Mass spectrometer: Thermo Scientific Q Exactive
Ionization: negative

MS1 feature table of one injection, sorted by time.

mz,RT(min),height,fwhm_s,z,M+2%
192.958,10.39,1.1e5,58,-,-
105.979,10.39,5.1e4,21,-,-
128.072,10.41,2.9e5,48,1,-
149.944,10.41,1.1e5,66,-,-
120.020,10.41,7.9e4,24,-,-
176.981,10.41,7.2e4,69,-,-
94.925,10.44,2.1e5,20,-,-
90.971,10.44,1.3e5,54,-,-
221.104,10.44,6.6e4,75,-,-
246.981,10.44,5.3e4,61,-,-
168.030,10.44,4.5e4,15,-,-
165.022,10.44,4.5e4,10,-,-
159.015,10.44,4.4e4,24,-,-
204.970,10.46,7.8e4,56,-,-
118.030,10.46,7.8e4,105,-,-
122.025,10.46,5.2e4,26,-,-
131.994,10.46,4.7e4,16,-,-
175.984,10.48,2.1e5,39,-,-
286.079,10.48,1.2e5,8,-,-
180.926,10.48,4.8e4,14,-,-
73.029,10.51,3.9e5,77,-,-
199.055,10.51,3.2e5,23,-,-
147.986,10.51,2.5e5,9,-,-
301.120,10.51,1.0e5,11,-,-
244.031,10.51,1.0e5,14,-,-
100.040,10.53,1.5e5,23,-,-
151.061,10.53,1.3e5,14,-,-
153.922,10.53,3.9e4,54,-,-
102.020,10.55,6.1e4,24,-,-
159.023,10.55,3.8e4,50,-,-
149.043,10.58,1.7e5,20,-,-
306.033,10.58,1.3e5,42,-,-
188.036,10.58,1.0e5,33,-,-
319.077,10.58,9.8e4,26,-,-
290.055,10.58,9.5e4,41,-,-
264.022,10.58,9.1e4,39,-,-
232.026,10.58,5.8e4,29,-,-
388.036,10.58,3.7e4,42,-,-
148.101,10.60,2.1e5,16,-,-
141.071,10.60,8.9e4,20,-,-
324.006,10.60,3.8e4,17,-,-
123.989,10.65,1.2e5,64,-,-
147.987,10.67,1.9e5,17,-,-
222.012,10.67,9.2e4,36,-,-
140.964,10.67,9.2e4,22,-,-
188.939,10.67,3.9e4,56,-,-
181.009,10.70,1.6e5,85,-,-
233.021,10.72,1.9e5,39,-,-
147.986,10.77,1.3e5,9,-,-
101.981,10.77,5.8e4,108,-,-
332.145,10.79,3.2e5,26,1,-
206.002,10.82,1.7e5,42,-,-
207.999,10.82,4.7e4,42,-,-
270.039,10.87,5.8e4,39,-,-
176.093,10.87,4.3e4,10,-,-
147.986,10.94,8.0e4,16,-,-
223.020,10.99,1.2e5,72,-,-
346.026,10.99,4.1e4,48,-,-
219.977,11.04,3.8e4,41,-,-
143.991,11.06,1.5e5,82,-,-
256.996,11.06,1.3e5,45,-,-
240.964,11.09,5.0e4,55,-,-
381.009,11.09,4.1e4,24,-,-
141.070,11.19,1.2e5,9,-,-
140.964,11.19,6.5e4,29,-,-
105.989,11.26,4.1e5,111,-,-
344.073,11.29,1.1e5,34,1,-
193.911,11.29,5.5e4,79,-,-
338.056,11.31,2.7e5,20,1,-
405.104,11.31,1.3e5,30,-,-
77.015,11.31,1.2e5,16,-,-
284.052,11.31,1.1e5,43,1,-
278.035,11.31,1.1e5,23,-,-
130.135,11.31,9.7e4,9,-,-
217.106,11.31,7.0e4,9,-,-
148.970,11.31,6.4e4,22,-,-
278.043,11.31,5.8e4,27,-,-
459.108,11.31,5.7e4,22,-,-
399.096,11.31,5.6e4,14,-,-
163.040,11.33,3.5e5,27,-,-
238.025,11.33,3.3e5,22,-,-
202.048,11.33,2.9e5,37,-,-
119.050,11.33,2.6e5,27,1,-
361.141,11.33,9.9e4,14,-,-
181.064,11.33,9.5e4,24,-,-
276.054,11.33,7.8e4,20,-,-
236.024,11.33,7.1e4,24,-,-
441.081,11.33,5.6e4,13,-,-
216.043,11.33,5.2e4,16,-,-
586.178,11.33,4.3e4,12,-,-
443.131,11.33,4.0e4,17,-,-
93.034,11.36,2.0e5,38,1,-
203.029,11.36,5.4e4,38,-,-
211.883,11.36,4.5e4,68,-,-
179.989,11.38,3.0e5,20,1,-
140.963,11.38,1.4e5,23,-,-
180.143,11.43,2.5e5,17,-,-
141.070,11.43,1.3e5,13,-,-
217.104,11.43,8.1e4,13,-,-
147.022,11.43,4.7e4,16,-,-
157.872,11.43,3.7e4,48,-,-
263.073,11.45,9.1e4,31,-,-
124.984,11.45,7.3e4,71,-,-
136.862,11.45,5.0e4,34,-,-
202.026,11.48,3.6e5,42,-,-
299.006,11.48,1.9e5,39,-,-
234.976,11.48,1.8e5,48,-,-
220.996,11.48,1.7e5,38,-,-
322.078,11.48,1.4e5,20,-,-
283.029,11.48,1.0e5,41,-,-
420.059,11.48,9.6e4,20,1,-
236.992,11.48,7.9e4,48,-,-
374.992,11.48,7.9e4,25,-,-
360.038,11.48,7.0e4,22,-,-
314.946,11.48,5.9e4,26,-,-
122.024,11.48,4.7e4,68,-,-
359.015,11.50,6.5e4,14,-,-
213.013,11.50,3.8e4,16,-,-
236.971,11.53,6.6e4,45,-,-
158.989,11.53,4.0e4,69,-,-
254.170,11.57,3.4e5,8,-,-
146.046,11.57,3.0e5,7,-,-
199.055,11.57,2.8e5,24,1,-
281.039,11.57,2.7e5,10,-,-
132.982,11.57,2.2e5,17,-,-
360.153,11.57,1.2e5,8,-,-
380.163,11.57,1.1e5,7,-,-
383.138,11.57,8.4e4,7,-,-
181.014,11.57,6.4e4,8,-,-
130.051,11.57,5.2e4,10,-,-
115.004,11.57,4.9e4,28,-,-
228.088,11.57,4.9e4,13,-,-
141.030,11.57,4.8e4,13,-,-
215.129,11.57,4.7e4,7,-,-
320.047,11.57,4.7e4,9,-,-
278.065,11.57,4.7e4,6,-,-
194.046,11.57,4.3e4,7,-,-
180.144,11.60,2.6e5,13,-,-
116.035,11.60,2.1e5,6,-,-
263.016,11.60,1.0e5,6,-,-
132.030,11.60,1.0e5,7,-,-
501.216,11.60,9.8e4,6,-,-
182.057,11.60,9.7e4,7,-,-
94.030,11.60,9.7e4,11,-,-
223.025,11.60,9.3e4,6,-,-
182.009,11.60,9.3e4,7,-,-
237.091,11.60,7.7e4,7,-,-
200.968,11.60,7.1e4,8,-,-
156.121,11.60,7.0e4,7,-,-
201.113,11.60,6.8e4,7,-,-
370.027,11.60,6.4e4,6,-,-
152.071,11.60,6.1e4,7,-,-
199.097,11.60,5.7e4,10,-,-
403.025,11.60,5.3e4,6,-,-
211.109,11.60,5.3e4,6,-,-
112.104,11.60,5.1e4,6,-,-
82.030,11.60,5.1e4,14,-,-
354.032,11.60,5.1e4,7,-,-
110.025,11.60,5.0e4,25,-,-
136.007,11.60,4.3e4,8,-,-
154.965,11.60,4.2e4,6,-,-
126.019,11.62,2.3e5,13,-,-
221.951,11.62,2.1e5,10,-,-
334.137,11.62,1.8e5,10,-,-
232.038,11.62,1.6e5,8,-,-
116.057,11.62,1.4e5,4,-,-
111.020,11.62,1.4e5,63,-,-
108.022,11.62,1.3e5,8,-,-
134.061,11.62,1.0e5,11,-,-
126.003,11.62,9.6e4,7,-,-
112.937,11.62,6.4e4,10,-,-
183.974,11.62,6.3e4,6,-,-
109.029,11.62,6.3e4,7,-,-
234.035,11.62,6.3e4,6,-,-
336.134,11.62,5.9e4,7,-,-
399.117,11.62,5.7e4,6,-,-
221.066,11.62,5.5e4,6,-,-
107.050,11.62,5.1e4,18,-,-
96.960,11.62,5.0e4,8,-,-
146.082,11.62,4.4e4,17,-,-
168.030,11.62,4.1e4,40,-,-
142.014,11.62,3.9e4,7,-,-
420.105,11.64,3.5e5,8,1,-
208.985,11.64,2.5e5,7,-,-
179.990,11.64,2.1e5,14,-,-
116.053,11.64,1.4e5,6,-,-
327.063,11.64,1.4e5,7,-,-
117.116,11.64,1.3e5,10,-,-
108.029,11.64,1.2e5,13,-,-
116.089,11.64,1.1e5,8,-,-
232.050,11.64,1.1e5,17,-,-
313.119,11.64,1.1e5,14,-,-
190.039,11.64,8.4e4,14,-,-
130.040,11.64,7.7e4,14,-,-
482.123,11.64,7.5e4,6,-,-
398.124,11.64,7.4e4,33,-,-
81.046,11.64,7.1e4,7,-,-
432.084,11.64,6.7e4,8,-,-
125.035,11.64,6.3e4,8,-,-
132.045,11.64,6.0e4,23,-,-
425.007,11.64,6.0e4,8,-,-
263.083,11.64,5.7e4,31,-,-
116.047,11.64,4.8e4,13,-,-
414.129,11.64,4.8e4,30,-,-
254.020,11.64,4.6e4,8,-,-
463.107,11.64,4.6e4,8,-,-
356.119,11.64,4.5e4,7,-,-
156.005,11.64,4.2e4,54,-,-
173.082,11.64,3.7e4,24,-,-
281.108,11.67,2.1e5,13,-,-
393.086,11.67,1.9e5,8,-,-
148.040,11.67,9.9e4,28,-,-
100.933,11.67,8.7e4,10,-,-
560.164,11.67,6.8e4,7,-,-
379.091,11.67,6.4e4,13,-,-
122.025,11.67,6.0e4,28,-,-
236.064,11.67,5.6e4,18,-,-
181.966,11.67,5.4e4,6,-,-
297.145,11.67,5.1e4,10,-,-
150.056,11.67,4.9e4,21,-,-
289.108,11.67,4.4e4,10,-,-
327.181,11.67,4.3e4,21,-,-
220.971,11.67,4.2e4,18,-,-
379.112,11.69,2.4e5,8,-,-
233.150,11.69,1.7e5,10,-,-
99.926,11.69,1.3e5,26,-,-
155.082,11.69,1.1e5,10,-,-
319.127,11.69,1.1e5,13,-,-
215.837,11.69,1.1e5,30,-,-
240.022,11.69,1.1e5,37,-,-
212.834,11.69,9.9e4,10,-,-
120.016,11.69,9.5e4,24,-,-
256.236,11.69,8.8e4,37,-,-
415.068,11.69,8.4e4,10,-,-
137.892,11.69,7.0e4,27,-,-
425.123,11.69,6.7e4,18,-,-
215.997,11.69,6.7e4,17,-,-
170.082,11.69,6.5e4,20,-,-
214.048,11.69,6.3e4,15,-,-
225.052,11.69,6.2e4,10,-,-
295.125,11.69,6.2e4,11,-,-
352.093,11.69,6.0e4,7,-,-
294.029,11.69,5.7e4,11,-,-
78.919,11.69,5.3e4,34,-,-
534.151,11.69,5.2e4,14,-,-
205.004,11.69,5.1e4,6,-,-
193.025,11.69,4.7e4,24,-,-
180.038,11.69,4.4e4,24,-,-
329.152,11.69,4.3e4,21,-,-
123.946,11.69,4.2e4,33,-,-
172.142,11.69,3.7e4,82,-,-
156.064,11.71,2.2e5,14,-,-
76.970,11.71,2.1e5,27,-,-
135.895,11.71,2.0e5,26,-,-
210.999,11.71,2.0e5,37,-,-
254.106,11.71,1.9e5,11,-,-
222.015,11.71,1.8e5,28,-,-
258.083,11.71,1.6e5,18,-,-
250.981,11.71,1.3e5,30,-,-
236.105,11.71,1.3e5,21,-,-
292.034,11.71,1.1e5,14,-,-
356.171,11.71,1.1e5,26,-,-
315.113,11.71,1.1e5,8,-,-
192.061,11.71,1.0e5,7,-,-
103.004,11.71,1.0e5,37,-,-
221.154,11.71,9.6e4,20,-,-
247.990,11.71,8.5e4,21,-,-
114.056,11.71,8.5e4,28,-,-
349.091,11.71,8.0e4,10,-,-
173.004,11.71,7.5e4,18,-,-
320.028,11.71,6.9e4,8,-,-
315.141,11.71,5.4e4,8,-,-
123.858,11.71,5.0e4,13,-,-
118.051,11.71,5.0e4,17,-,-
210.015,11.71,4.5e4,30,-,-
251.097,11.71,4.1e4,17,-,-
124.905,11.71,4.0e4,11,-,-
397.101,11.71,4.0e4,8,-,-
118.975,11.71,3.8e4,11,-,-
223.798,11.71,3.8e4,26,-,-
274.061,11.74,2.3e5,15,-,-
166.983,11.74,1.6e5,45,-,-
157.098,11.74,1.3e5,10,-,-
173.056,11.74,1.1e5,7,-,-
200.054,11.74,9.8e4,14,-,-
132.900,11.74,9.5e4,27,-,-
236.096,11.74,9.1e4,15,-,-
95.980,11.74,8.8e4,28,-,-
80.917,11.74,7.7e4,10,-,-
139.043,11.74,7.1e4,13,-,-
96.977,11.74,7.1e4,28,-,-
214.833,11.74,7.0e4,10,-,-
121.014,11.74,6.5e4,26,-,-
150.002,11.74,6.3e4,154,-,-
176.027,11.74,6.1e4,17,-,-
103.957,11.74,5.7e4,41,-,-
164.035,11.74,5.3e4,30,-,-
217.836,11.74,5.3e4,13,-,-
401.130,11.74,5.2e4,7,-,-
218.103,11.74,5.0e4,11,-,-
327.086,11.74,5.0e4,27,-,-
309.171,11.74,4.3e4,17,-,-
175.001,11.74,4.3e4,11,-,-
352.213,11.74,4.3e4,14,-,-
177.030,11.74,3.8e4,23,-,-
171.066,11.76,2.3e5,13,-,-
174.030,11.76,1.9e5,16,-,-
238.067,11.76,1.2e5,14,-,-
215.033,11.76,7.5e4,14,-,-
242.052,11.76,6.5e4,18,-,-
262.028,11.76,5.6e4,14,-,-
196.025,11.76,5.2e4,25,-,-
127.076,11.78,8.4e4,16,-,-
94.925,11.78,8.3e4,21,-,-
121.944,11.78,8.3e4,23,-,-
232.979,11.78,6.7e4,30,-,-
179.056,11.78,5.3e4,13,-,-
252.978,11.78,5.3e4,23,-,-
290.037,11.78,3.9e4,16,-,-
293.016,11.78,3.8e4,19,-,-
92.928,11.81,1.3e5,17,-,-
235.181,11.81,8.0e4,23,-,-
280.078,11.81,6.3e4,16,-,-
304.039,11.81,3.9e4,16,-,-
208.934,11.83,3.7e5,26,-,-
119.947,11.83,2.5e5,24,-,-
225.015,11.83,2.5e5,20,1,-
154.947,11.83,2.5e5,28,-,-
210.931,11.83,1.5e5,21,-,-
209.934,11.83,4.4e4,16,-,-
166.014,11.85,7.5e4,51,-,-
201.049,11.88,9.7e4,20,-,-
272.883,11.88,5.8e4,16,-,-
224.056,11.88,5.8e4,10,-,-
286.912,11.88,5.3e4,16,-,-
176.983,11.88,4.7e4,17,-,-
180.030,11.88,4.2e4,40,-,-
183.004,11.90,9.0e4,23,-,-
313.931,11.90,8.3e4,13,-,-
139.999,11.90,6.1e4,12,-,-
96.009,11.90,5.2e4,27,-,-
232.925,11.90,4.7e4,16,-,-
173.957,11.90,3.7e4,31,-,-
165.019,11.93,2.5e5,14,-,-
118.969,11.93,5.4e4,27,-,-
162.960,11.93,3.9e4,14,-,-
99.006,11.95,3.1e5,33,-,-
278.000,11.95,2.7e5,31,-,-
236.953,11.95,1.6e5,31,-,-
181.009,11.95,1.6e5,17,-,-
196.994,11.95,1.6e5,26,-,-
195.906,11.95,8.9e4,27,-,-
246.981,11.95,6.7e4,26,-,-
188.905,11.95,5.6e4,31,-,-
101.981,11.95,4.7e4,20,-,-
187.097,11.97,1.0e5,10,-,-
204.970,11.97,1.0e5,14,-,-
143.991,11.97,8.4e4,23,-,-
256.995,11.97,4.7e4,16,-,-
347.140,12.00,8.6e4,9,-,-
320.047,12.00,6.8e4,10,-,-
130.040,12.00,6.7e4,14,-,-
348.139,12.02,2.8e5,13,1,-
91.031,12.05,7.5e4,4,-,-
116.972,12.07,1.7e5,26,-,-
285.001,12.07,1.6e5,10,-,-
312.988,12.07,1.3e5,17,-,-
140.963,12.07,7.9e4,26,-,-
229.009,12.07,6.0e4,27,-,-
192.958,12.07,4.8e4,7,-,-
127.001,12.07,3.7e4,28,-,-
72.993,12.09,2.7e5,33,-,-
122.045,12.09,2.0e5,4,-,-
145.030,12.09,1.0e5,14,-,-
289.050,12.09,1.0e5,11,-,-
207.058,12.09,1.0e5,13,-,-
475.133,12.09,7.9e4,10,-,-
407.136,12.09,7.4e4,14,-,-
470.228,12.12,2.7e5,15,-,-
73.020,12.12,2.5e5,4,-,-
158.939,12.12,1.2e5,10,-,-
158.033,12.12,7.7e4,14,-,-
534.222,12.12,4.8e4,10,-,-
225.026,12.12,4.3e4,10,-,-
331.097,12.12,4.2e4,7,-,-
263.012,12.12,3.9e4,14,-,-
143.023,12.14,3.6e5,44,-,-
225.054,12.14,1.8e5,7,-,-
160.089,12.14,1.2e5,20,-,-
267.000,12.14,6.3e4,22,-,-
240.155,12.14,5.2e4,13,-,-
224.055,12.14,4.2e4,26,-,-
159.085,12.14,3.9e4,105,-,-
267.079,12.16,3.6e5,35,-,-
246.065,12.16,6.7e4,11,-,-
469.224,12.16,5.5e4,17,-,-
328.984,12.16,5.2e4,10,-,-
137.986,12.16,4.6e4,10,-,-
227.005,12.16,4.4e4,47,-,-
331.114,12.16,3.9e4,19,-,-
